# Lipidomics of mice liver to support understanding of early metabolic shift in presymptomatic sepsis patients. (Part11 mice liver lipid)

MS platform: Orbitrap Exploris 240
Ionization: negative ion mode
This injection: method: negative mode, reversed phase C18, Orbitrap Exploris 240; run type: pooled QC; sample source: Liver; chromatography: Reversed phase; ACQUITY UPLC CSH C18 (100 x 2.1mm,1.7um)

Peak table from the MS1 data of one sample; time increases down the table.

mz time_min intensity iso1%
469.022 0.82 2.1e5 -
367.987 0.82 2.1e5 -
414.012 0.82 2.1e5 30
429.987 0.82 2.0e5 -
283.066 0.82 1.6e5 -
469.941 0.82 1.4e5 -
445.042 0.83 1.7e5 -
317.101 0.84 1.4e6 15
414.995 0.84 8.5e5 27
461.001 0.85 1.1e6 27
535.019 0.85 4.3e5 -
487.993 0.85 2.2e5 37
477.965 0.86 4.4e5 38
311.169 0.86 4.2e5 22
666.060 0.86 1.4e5 -
299.026 0.87 1.2e6 20
396.001 0.87 9.0e5 41
651.122 0.87 7.5e5 53
473.054 0.87 6.4e5 29
315.075 0.87 2.4e5 -
623.108 0.87 2.0e5 -
298.047 0.87 2.0e5 -
474.963 0.87 1.7e5 -
313.078 0.88 1.4e6 -
681.076 0.88 1.4e6 60
479.030 0.88 9.3e5 29
297.047 0.88 8.0e5 -
697.127 0.88 6.9e5 51
401.052 0.88 5.0e5 36
460.949 0.88 4.7e5 38
442.024 0.88 4.6e5 35
441.937 0.88 4.3e5 20
388.155 0.88 3.8e5 29
445.059 0.88 3.7e5 23
445.976 0.88 3.5e5 -
314.078 0.88 3.4e5 -
451.966 0.88 3.1e5 40
507.983 0.88 2.5e5 35
456.005 0.88 1.8e5 -
378.858 0.88 1.6e5 -
472.057 0.88 1.4e5 -
470.978 0.90 5.6e5 -
497.954 0.90 4.8e5 39
497.034 0.90 3.6e5 34
294.885 0.91 1.9e5 -
209.013 0.92 7.1e5 -
433.956 0.92 3.6e5 26
423.927 0.92 1.8e5 -
562.315 0.94 2.1e5 30
473.074 0.94 1.6e5 25
519.043 0.94 1.6e5 -
223.028 0.97 1.3e6 -
519.006 0.98 3.2e5 41
535.019 0.98 2.8e5 -
219.845 0.98 2.3e5 -
204.974 0.98 1.9e5 -
533.058 0.99 9.8e5 38
742.288 0.99 5.9e5 37
680.318 0.99 5.7e5 42
507.939 0.99 5.2e5 37
341.049 0.99 3.8e5 18
810.276 0.99 3.2e5 38
551.983 0.99 2.5e5 47
602.302 0.99 2.2e5 -
517.967 0.99 2.0e5 -
872.246 0.99 1.6e5 30
878.263 0.99 1.5e5 -
664.292 0.99 1.5e5 -
479.029 1.00 4.3e5 47
401.052 1.00 3.5e5 28
349.055 1.00 1.9e5 -
680.076 1.00 1.8e5 -
445.059 1.00 1.8e5 -
651.123 1.00 1.4e5 -
489.049 1.02 5.2e5 -
359.084 1.02 4.9e5 23
654.235 1.03 5.3e5 -
565.012 1.03 4.8e5 38
592.266 1.03 4.4e5 -
640.247 1.03 2.3e5 -
562.012 1.03 2.3e5 -
523.969 1.04 8.8e5 30
513.940 1.04 7.0e5 -
656.318 1.04 4.1e5 47
475.052 1.04 4.1e5 -
722.223 1.04 2.3e5 -
786.274 1.04 1.9e5 -
515.937 1.05 6.1e5 -
718.288 1.05 4.5e5 -
538.315 1.05 3.9e5 -
477.049 1.05 3.4e5 -
425.053 1.06 1.1e6 43
203.074 1.06 3.0e5 -
802.140 1.06 2.1e5 -
452.071 1.06 1.8e5 -
227.495 1.06 1.8e5 -
547.073 1.07 8.3e5 54
694.288 1.07 8.2e5 -
632.318 1.07 7.4e5 37
571.973 1.07 7.4e5 53
582.002 1.07 7.4e5 55
203.087 1.07 7.1e5 -
423.074 1.07 6.0e5 29
516.024 1.07 5.7e5 -
762.275 1.07 3.9e5 42
546.076 1.07 3.6e5 -
517.025 1.07 3.3e5 41
201.071 1.07 3.0e5 -
530.024 1.07 2.6e5 45
700.305 1.07 2.4e5 -
548.982 1.07 2.2e5 -
504.309 1.07 2.2e5 -
559.982 1.07 2.2e5 -
487.022 1.07 2.1e5 -
616.293 1.07 2.1e5 -
501.087 1.07 2.0e5 -
501.050 1.07 1.7e5 -
800.159 1.07 1.5e5 -
409.021 1.07 1.4e5 -
470.020 1.08 1.1e6 41
475.071 1.08 7.1e5 32
519.078 1.08 5.7e5 43
866.085 1.08 5.2e5 61
864.089 1.08 4.8e5 -
865.090 1.08 4.7e5 -
544.997 1.08 4.3e5 -
519.995 1.08 3.8e5 -
630.236 1.08 3.8e5 -
560.982 1.08 2.6e5 -
826.118 1.08 2.4e5 -
614.345 1.08 2.3e5 -
595.095 1.08 2.2e5 -
558.982 1.08 2.1e5 -
824.246 1.08 2.0e5 -
713.300 1.08 1.6e5 -
659.027 1.08 1.5e5 -
310.870 1.08 1.4e5 -
892.234 1.08 1.4e5 -
808.263 1.08 1.4e5 -
515.957 1.09 5.0e5 20
525.986 1.09 4.9e5 -
568.265 1.09 3.2e5 -
534.968 1.09 3.2e5 -
339.200 1.09 2.4e5 -
517.118 1.09 1.8e5 -
450.263 1.09 1.8e5 -
698.222 1.09 1.5e5 -
536.966 1.09 1.5e5 -
554.983 1.09 1.4e5 -
419.051 1.10 6.7e5 38
571.053 1.10 4.3e5 35
516.046 1.10 2.1e5 -
535.019 1.11 1.1e6 38
526.293 1.11 2.2e5 32
507.024 1.11 1.6e5 -
606.236 1.11 1.5e5 -
533.059 1.12 1.3e6 44
562.012 1.12 1.9e5 29
551.983 1.14 2.6e5 46
609.038 1.16 1.4e6 46
581.043 1.16 2.0e5 42
590.346 1.17 7.6e5 33
297.047 1.21 5.5e5 -
607.078 1.22 5.2e5 52
489.050 1.26 1.0e6 37
507.975 1.26 1.8e5 32
473.282 1.29 1.6e5 42
219.845 1.30 3.5e5 -
567.349 1.32 5.8e5 -
256.955 1.33 1.4e6 -
551.983 1.33 1.2e6 42
499.072 1.33 1.1e6 47
493.242 1.33 8.1e5 25
221.025 1.33 6.2e5 7
562.012 1.33 6.1e5 -
463.095 1.33 6.1e5 -
417.135 1.33 5.9e5 19
299.002 1.33 4.8e5 9
587.959 1.33 4.6e5 45
738.275 1.33 4.3e5 31
341.049 1.33 4.1e5 12
551.069 1.33 3.9e5 30
509.100 1.33 3.4e5 -
526.090 1.33 2.7e5 23
563.067 1.33 2.6e5 46
228.960 1.33 2.1e5 -
555.979 1.33 1.8e5 -
523.126 1.33 1.8e5 38
629.047 1.33 1.6e5 -
593.025 1.33 1.6e5 48
591.955 1.33 1.4e5 169
624.292 1.33 1.4e5 -
608.318 1.34 9.2e5 38
670.288 1.34 8.5e5 37
532.019 1.34 7.5e5 41
480.309 1.34 4.5e5 22
530.301 1.34 3.4e5 23
346.018 1.34 3.0e5 -
597.989 1.34 2.9e5 39
507.061 1.34 2.4e5 -
806.262 1.34 2.4e5 27
676.305 1.34 2.3e5 44
1035.662 1.34 2.2e5 64
656.300 1.34 2.1e5 29
800.245 1.34 2.0e5 35
299.026 1.34 1.8e5 -
271.007 1.34 1.5e5 -
654.311 1.34 1.4e5 -
252.997 1.34 1.4e5 -
521.991 1.36 1.1e6 35
868.231 1.36 1.8e5 -
553.046 1.36 1.7e5 -
581.957 1.37 9.4e5 49
591.986 1.37 4.9e5 -
511.962 1.37 4.4e5 34
221.842 1.37 2.3e5 -
204.974 1.37 2.0e5 -
423.074 1.37 1.7e5 -
475.071 1.37 1.6e5 -
520.266 1.40 4.7e5 -
298.047 1.40 3.5e5 -
299.044 1.40 3.2e5 -
650.222 1.40 2.1e5 -
632.999 1.40 2.0e5 -
631.999 1.40 1.7e5 -
226.007 1.40 1.7e5 -
621.092 1.41 1.3e6 37
573.390 1.41 1.3e6 30
549.090 1.41 9.0e5 42
544.038 1.41 8.0e5 45
203.087 1.41 6.5e5 -
487.112 1.41 6.4e5 -
656.020 1.41 5.2e5 46
582.236 1.41 5.1e5 -
203.074 1.41 4.7e5 -
488.113 1.41 4.6e5 -
561.040 1.41 3.8e5 35
575.069 1.41 2.9e5 44
605.006 1.41 2.9e5 -
501.088 1.41 2.8e5 -
623.000 1.41 2.7e5 -
975.156 1.41 2.5e5 -
669.114 1.41 2.5e5 -
622.000 1.41 2.3e5 -
387.097 1.41 2.2e5 -
434.103 1.41 2.1e5 -
634.333 1.41 1.9e5 -
339.200 1.41 1.9e5 -
489.111 1.41 1.8e5 -
486.115 1.41 1.8e5 -
591.137 1.41 1.8e5 -
632.817 1.41 1.6e5 -
625.002 1.41 1.5e5 -
1012.127 1.42 1.3e6 97
590.040 1.42 9.5e5 61
499.070 1.42 7.1e5 -
593.096 1.42 6.6e5 42
581.060 1.42 6.3e5 -
608.986 1.42 5.8e5 -
601.007 1.42 4.3e5 -
445.084 1.42 4.2e5 -
433.103 1.42 4.1e5 -
201.071 1.42 3.8e5 -
419.051 1.42 3.5e5 -
607.006 1.42 3.5e5 -
1439.275 1.42 3.5e5 -
620.094 1.42 3.4e5 -
621.957 1.42 3.2e5 -
621.002 1.42 2.8e5 -
583.985 1.42 2.7e5 -
604.043 1.42 2.6e5 -
620.016 1.42 2.5e5 -
974.155 1.42 2.4e5 -
592.100 1.42 1.9e5 -
604.006 1.42 1.7e5 -
527.091 1.42 1.5e5 -
543.096 1.42 1.4e5 -
688.040 1.42 1.4e5 -
589.978 1.43 9.8e5 32
645.992 1.43 7.3e5 58
501.068 1.43 4.2e5 -
619.016 1.43 3.5e5 -
594.013 1.43 3.3e5 42
635.001 1.43 2.8e5 59
541.100 1.43 2.2e5 -
991.205 1.43 2.1e5 55
967.204 1.43 2.1e5 -
227.494 1.43 2.0e5 -
625.952 1.43 1.4e5 -
493.070 1.44 3.1e5 -
999.197 1.44 2.5e5 -
567.057 1.44 1.7e5 -
599.320 1.45 6.1e5 -
645.073 1.45 5.6e5 60
610.985 1.45 3.4e5 44
623.954 1.45 3.1e5 -
609.987 1.45 2.7e5 -
733.046 1.45 2.0e5 57
564.830 1.45 1.4e5 -
590.065 1.46 3.0e5 -
485.338 1.48 2.6e5 27
678.978 1.48 2.3e5 28
504.067 1.48 2.0e5 -
524.299 1.48 1.6e5 -
546.281 1.49 2.9e5 23
608.252 1.49 2.5e5 36
676.239 1.49 1.4e5 -
523.126 1.49 1.4e5 -
581.957 1.51 2.1e5 46
426.103 1.51 1.7e5 -
299.026 1.51 1.7e5 -
563.033 1.52 1.4e6 43
637.052 1.52 1.1e6 51
549.070 1.52 4.3e5 39
655.976 1.52 1.6e5 50
493.069 1.55 5.3e5 42
609.037 1.56 7.3e5 45
655.062 1.56 3.9e5 44
371.066 1.56 3.8e5 31
554.346 1.58 1.4e5 31
681.096 1.65 4.4e5 55
655.062 1.66 4.7e5 48
299.026 1.66 2.0e5 19
655.976 1.66 1.4e5 64
521.083 1.67 4.2e5 49
691.953 1.67 3.2e5 50
701.982 1.67 1.4e5 -
637.052 1.71 9.1e5 47
533.040 1.72 3.1e5 41
596.010 1.76 5.1e5 43
371.066 1.77 2.6e5 -
606.038 1.77 1.9e5 44
207.837 1.77 1.6e5 -
205.840 1.77 1.4e5 -
445.079 1.79 6.5e5 26
491.998 1.79 3.9e5 31
502.027 1.79 3.0e5 30
440.027 1.79 2.9e5 42
481.969 1.79 2.6e5 37
523.056 1.79 2.0e5 37
487.126 1.79 1.4e5 -
607.077 1.82 9.2e5 49
626.002 1.82 2.1e5 51
563.069 1.82 2.0e5 47
447.062 1.83 2.6e5 40
655.976 1.87 3.4e5 47
256.955 1.89 1.2e6 -
210.950 1.90 1.4e6 -
493.242 1.90 6.1e5 26
636.349 1.90 5.0e5 31
221.025 1.90 4.5e5 7
698.320 1.90 3.9e5 32
299.002 1.90 3.7e5 11
346.018 1.90 2.3e5 13
766.307 1.90 2.0e5 32
228.960 1.90 2.0e5 -
204.974 1.90 1.9e5 -
558.333 1.90 1.4e5 50
341.049 1.92 4.1e5 13
252.997 1.92 1.4e5 -
219.845 1.93 3.4e5 -
221.842 1.93 2.2e5 -
667.116 1.97 4.3e5 -
434.872 1.97 4.1e5 -
694.113 1.97 1.8e5 -
638.834 1.97 1.7e5 -
371.066 1.98 1.1e6 28
668.116 1.98 3.2e5 -
698.018 1.98 1.7e5 -
1162.162 1.99 1.4e6 75
203.087 1.99 1.4e6 -
664.059 1.99 1.3e6 -
607.137 1.99 1.2e6 -
1160.164 1.99 1.2e6 94
663.995 1.99 1.1e6 44
665.061 1.99 9.1e5 57
695.110 1.99 8.2e5 58
683.004 1.99 7.7e5 41
720.011 1.99 7.5e5 52
203.074 1.99 6.5e5 -
719.091 1.99 6.4e5 -
609.135 1.99 6.0e5 -
681.023 1.99 5.5e5 46
507.121 1.99 5.1e5 -
704.084 1.99 3.8e5 -
697.974 1.99 3.6e5 -
695.976 1.99 3.1e5 -
730.039 1.99 3.0e5 67
315.058 1.99 2.8e5 -
669.114 1.99 2.5e5 -
1185.169 1.99 2.4e5 -
665.155 1.99 2.3e5 -
625.030 1.99 2.2e5 -
378.858 1.99 1.6e5 -
673.026 2.00 1.2e6 -
298.046 2.00 1.1e6 -
299.044 2.00 8.2e5 -
608.138 2.00 8.2e5 -
610.267 2.00 7.2e5 -
359.084 2.00 7.0e5 -
